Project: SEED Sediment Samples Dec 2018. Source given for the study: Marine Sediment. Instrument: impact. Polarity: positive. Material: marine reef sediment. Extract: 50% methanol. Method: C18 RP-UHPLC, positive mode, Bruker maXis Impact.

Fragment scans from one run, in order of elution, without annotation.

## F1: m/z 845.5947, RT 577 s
845.5954[1000],845.9840[9]

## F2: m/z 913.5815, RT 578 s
845.5945[1000],846.5984[486],847.5984[134],909.6608[74],910.6646[70]

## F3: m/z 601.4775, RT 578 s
601.4781[1000],200.9513[560],321.2407[476],226.9499[239],158.9621[167],190.9220[147],322.2404[121],559.2989[113],216.9201[83],90.9753[79],326.8944[65],64.9771[54],352.8018[47],128.9534[40],560.3311[39],598.3811[33]

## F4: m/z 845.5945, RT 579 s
845.5949[1000]

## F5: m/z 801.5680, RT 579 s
801.5683[1000]

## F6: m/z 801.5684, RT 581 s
801.5690[1000],801.9480[9]

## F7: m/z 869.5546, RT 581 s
801.5668[1000],802.5720[521],803.5770[130],226.9501[113],869.5652[113],200.9490[63],158.9625[43]

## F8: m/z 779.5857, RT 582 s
227.1991[1000],200.9511[158],228.2014[134],777.5810[132],226.9494[103],336.9267[87],158.9622[64],216.9206[51]

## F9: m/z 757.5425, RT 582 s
757.5424[1000],757.9093[6]

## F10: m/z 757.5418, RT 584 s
757.5417[1000]

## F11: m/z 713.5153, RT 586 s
713.5154[1000]

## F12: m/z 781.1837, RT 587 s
781.1841[1000],226.9502[49],713.5129[44],158.9612[22],200.9494[21],216.9235[20],714.5222[18],336.9291[14],378.9132[11],370.8789[9],218.9185[7],514.8854[7],779.5087[7],778.0132[6],779.5685[6],234.9082[6],361.0311[6],174.9503[6],778.9795[5]

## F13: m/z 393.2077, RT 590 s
393.2093[1000],90.9749[95],184.8859[69],158.9618[64],186.8876[40]

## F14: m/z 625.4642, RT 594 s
625.4639[1000],622.0267[477],623.0296[118],540.0082[75],226.9499[54],477.9873[33],216.9213[32],158.9628[30]

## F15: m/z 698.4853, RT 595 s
226.9502[1000],698.4847[960],158.9624[229],362.9231[134],200.9493[75],90.9765[66],218.9153[56]

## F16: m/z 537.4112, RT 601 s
537.4092[1000],200.9500[963],256.2627[460],311.2955[360],64.9777[188],282.2812[185],284.2911[180],283.2598[140],336.9243[121],90.9756[101],216.9217[100],535.3308[80],226.9502[68],281.2958[62],257.2636[59],128.9518[57],218.9194[53],140.0695[53],284.8099[46]

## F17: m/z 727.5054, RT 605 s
727.5070[1000],226.9515[341],216.9223[295],158.9629[226],685.4299[167],320.8608[136],200.9508[120],388.8608[87],252.8761[87],90.9758[85],686.4351[80],704.4435[64],456.8422[55],724.4872[44],218.9150[40],725.7806[37],354.8967[36],725.4554[35],420.8804[34],704.1104[33]

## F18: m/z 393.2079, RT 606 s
393.2080[1000],90.9742[117],391.1886[42],149.0238[40]

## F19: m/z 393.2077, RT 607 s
393.2065[1000],90.9768[162],226.9503[56],391.1891[35]

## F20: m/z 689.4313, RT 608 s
226.9507[1000],216.9207[475],158.9629[202],689.4370[162],90.9747[139],352.8985[116],686.4377[100],619.5276[90],687.4555[88],200.9509[84],218.9175[78],420.8896[61],362.9233[50],654.4265[46]

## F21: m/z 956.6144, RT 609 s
956.6165[1000],226.9514[829],158.9616[334],420.8877[231],410.8563[195],352.8966[192],200.9500[157],362.9265[150],90.9757[145],430.9167[142],926.0959[129],216.9194[121],218.9170[100],336.9242[97],891.0605[92],682.8079[91],378.9130[90],926.5946[81],478.8472[79],614.8232[74],422.8810[71],546.8276[70],342.8697[64],925.5910[63],816.4963[56],412.8514[55],294.9313[54],556.8715[51]

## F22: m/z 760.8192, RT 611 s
226.9500[1000],216.9201[566],420.8841[258],352.8956[226],158.9620[181],200.9513[179],218.9212[151],362.9229[150],294.9374[126],757.5341[94],354.8944[85],430.9079[73],758.5446[68],286.9054[61],336.9261[61],90.9763[41]

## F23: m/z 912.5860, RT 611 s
912.5886[1000],226.9508[357],200.9503[166],158.9621[123],336.9280[117],378.9101[69],362.9302[67],352.8952[67],310.9274[64],772.4689[59],881.5587[59],404.9143[57],882.0663[52],436.8759[43],772.9641[42],90.9754[40],420.8825[38],846.5500[38],572.8440[38],216.9219[37],472.8997[35],640.8329[34],294.9453[32],218.9186[30]

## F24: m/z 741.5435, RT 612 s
741.5493[1000],200.9514[621],336.9269[232],226.9483[230],216.9211[140],158.9642[129],404.9144[103],218.9198[79],472.9015[49],90.9759[44],738.5029[43],64.9780[40],410.8539[38],412.8525[34],402.8156[27],294.9364[26]

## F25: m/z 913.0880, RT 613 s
913.0849[1000],226.9500[621],200.9503[387],336.9275[266],158.9638[255],216.9209[176],404.9105[127],446.9040[127],362.9271[118],504.8659[118],540.8928[111],847.5411[94],368.8817[92],472.9055[88],882.0733[79],572.8460[76],514.8912[76],640.8253[71],772.4916[68],378.9130[62],909.5997[61],320.8577[58],478.8574[55],846.5449[55],582.8725[55],420.8902[52],506.8618[52],881.5542[52]

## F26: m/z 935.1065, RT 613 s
226.9492[1000],935.0994[601],362.9265[298],200.9505[292],158.9623[245],430.9113[218],336.9253[129],932.1309[125],216.9220[121],462.8753[103],404.9133[96],524.8242[89],394.8895[88],666.8309[86],320.8701[86],869.0530[84],904.0791[83],388.8489[80],592.8181[75],598.8345[74],456.8371[73],227.9543[73],326.8955[71],566.8879[70],420.8926[63],294.9330[63],352.8943[62],931.2563[58]

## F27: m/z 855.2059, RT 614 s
855.2062[1000],226.9499[584],378.9117[216],310.9254[207],200.9538[163],216.9220[163],158.9612[140],853.5571[129],446.8988[115],582.8789[100],825.0370[95],218.9194[84],514.8861[83],336.9337[81],824.5359[78],362.9296[58],430.9161[57],90.9757[55],352.9017[54],420.8867[54],174.9519[54],394.8839[46],294.9334[45],243.9415[42],404.9124[41],311.9279[40],514.7889[38],310.8302[36]

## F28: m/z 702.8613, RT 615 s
226.9501[1000],158.9629[224],362.9254[137],294.9400[83],200.9493[80],430.9122[67],90.9747[59],216.9221[43]

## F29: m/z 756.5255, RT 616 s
226.9510[1000],756.5262[871],216.9209[537],158.9636[297],352.8954[285],218.9201[181],420.8812[157],362.9255[156],90.9753[111],294.9353[93],200.9503[85],430.9108[71],753.5189[58],284.9042[57],368.8882[49],217.9315[41],712.7816[40]

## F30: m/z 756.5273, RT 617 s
226.9499[1000],756.5270[757],216.9220[492],158.9634[261],352.8983[205],420.8852[161],200.9507[119],218.9212[112],90.9757[96],362.9204[69],753.5087[68],430.9117[49],294.9384[46],546.8403[40]

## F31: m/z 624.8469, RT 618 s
622.0283[1000],226.9490[211],623.0314[147],216.9209[140],540.0056[126],158.9629[94],90.9759[49],477.9865[47]

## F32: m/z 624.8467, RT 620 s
622.0288[1000],226.9495[203],623.0316[166],216.9212[128],540.0054[112],158.9642[64]

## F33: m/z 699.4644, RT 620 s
226.9502[1000],158.9633[319],362.9279[158],699.4688[117],200.9510[109],90.9760[70],294.9390[55],216.9191[50]

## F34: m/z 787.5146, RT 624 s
787.5190[1000],226.9506[400],785.1803[373],784.1755[279],200.9517[243],785.5490[193],310.9240[178],216.9217[172],158.9619[149],647.8970[131],378.9123[129],647.3962[123],784.5379[94],218.9193[90],242.9399[82],243.9422[68],648.3997[67],446.8988[56],420.8836[42],252.8746[41],336.9245[40],90.9767[35],362.9315[33],514.8972[32],394.8858[30],310.8336[29],430.9117[29]

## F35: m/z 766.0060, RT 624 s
766.0046[1000],226.9499[895],625.3790[274],158.9630[249],218.9185[189],200.9503[154],354.8933[128],430.9104[114],362.9250[110],625.8831[109],294.9384[88],216.9209[78],626.3866[74],228.9551[46],764.4930[39],227.9496[37]

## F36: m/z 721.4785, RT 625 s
721.4774[1000],581.3555[223],226.9508[167],581.8600[139],216.9213[86],200.9517[81],158.9619[79],582.3615[66],174.9506[38],378.9103[38],218.9181[35],90.9777[29],336.9226[27],252.8793[25],582.8593[22],404.9131[22],685.4333[20],352.9024[19],242.9405[17],719.5060[17],378.8217[15],344.8820[14],175.9550[13],462.8698[13],242.8493[12],310.8362[12]

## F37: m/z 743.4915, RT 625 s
743.4911[1000],200.9513[882],336.9262[535],226.9499[276],603.3708[247],216.9209[150],404.9135[118],158.9643[87],604.3718[71],90.9761[65],218.9164[61],603.8748[59],740.4838[46],741.4949[42],402.8243[39],338.9259[38],712.4658[38],472.9094[38]

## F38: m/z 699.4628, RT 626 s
699.4643[1000],226.9502[532],559.3445[197],158.9627[115],559.8413[107],90.9757[78],200.9500[70],362.9244[67],294.9409[43],560.3533[41],216.9224[24]

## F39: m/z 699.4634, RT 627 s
226.9505[1000],699.4649[820],158.9621[293],559.8494[183],559.3448[177],200.9508[129],362.9260[101],216.9203[70],294.9359[67],90.9773[59],430.9098[55],560.8541[40]

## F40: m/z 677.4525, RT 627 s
677.4504[1000],200.9505[478],537.3297[171],336.9254[131],537.8307[124],226.9498[117],216.9229[85],538.3400[56],158.9627[39],404.9131[31],218.9170[23],202.9557[19]

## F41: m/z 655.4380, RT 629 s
655.4390[1000],226.9502[572],216.9228[252],158.9616[250],515.3212[212],515.8187[133],90.9742[119],218.9193[88],200.9527[85],190.9220[68],336.9306[65],653.3694[44]

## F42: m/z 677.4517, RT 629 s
200.9520[1000],677.4490[262],216.9206[223],336.9269[195],226.9493[155],537.3312[111],158.9619[90],218.9188[79],537.8318[41]

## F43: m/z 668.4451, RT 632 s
226.9500[1000],200.9502[904],668.4471[864],158.9623[573],311.2927[234],216.9219[199],90.9757[159],190.9208[122],268.9514[107],326.8948[92],336.9278[92],666.7755[81],665.4382[74],531.4806[71],274.8776[65],394.9005[63],258.9117[60],201.9521[60],159.9682[48],218.9153[47]

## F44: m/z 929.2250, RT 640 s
226.9507[1000],929.2184[346],158.9641[319],216.9227[266],362.9247[249],352.8941[244],420.8842[170],200.9501[144],430.9105[131],294.9404[105],90.9753[96],462.8743[96],354.8909[87],326.8977[86],386.8527[80],218.9186[75],490.8647[61],120.9859[59],556.8583[57],378.9120[56],488.8812[52],472.9132[51],590.8163[49],530.8649[48],498.8937[47],608.8734[45],404.9086[44],422.8717[42]

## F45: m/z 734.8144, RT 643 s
226.9498[1000],200.9513[321],158.9619[271],216.9220[168],362.9263[145],90.9766[130],218.9175[77],326.8935[74],294.9403[65],336.9290[62],394.8749[55],420.8824[51],734.8056[49],227.9536[46],430.9115[44],368.8945[43]

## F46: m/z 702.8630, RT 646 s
226.9508[1000],158.9633[271],362.9238[168],700.4706[97],294.9362[72],700.9732[62],430.9144[61],90.9768[57]

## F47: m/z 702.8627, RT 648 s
226.9505[1000],158.9629[248],362.9239[117],294.9391[52],700.4783[48],200.9508[42]

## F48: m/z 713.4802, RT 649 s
713.4800[1000],216.9228[323],158.9631[305],226.9509[301],90.9766[145],218.9181[96],378.9103[72],200.9514[69],711.1266[62],352.8963[52],711.4282[52],107.9667[50],678.9581[47],190.9231[42],394.8905[41],678.4631[41],344.8629[40],437.1929[37]

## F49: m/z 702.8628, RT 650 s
226.9503[1000],158.9625[282],362.9245[142],294.9388[60],200.9515[59],430.9120[59],216.9220[53],227.9548[52],90.9762[49]

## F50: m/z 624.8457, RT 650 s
622.0272[1000],226.9509[339],216.9220[229],623.0302[191],158.9625[171],540.0047[125],218.9193[68],200.9520[56],90.9748[52],477.9899[47],558.0093[45]

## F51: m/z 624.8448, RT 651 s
622.0278[1000],226.9506[393],216.9216[260],158.9624[217],623.0338[188],90.9752[121],218.9198[98],540.0014[81],477.9853[50],200.9514[47]
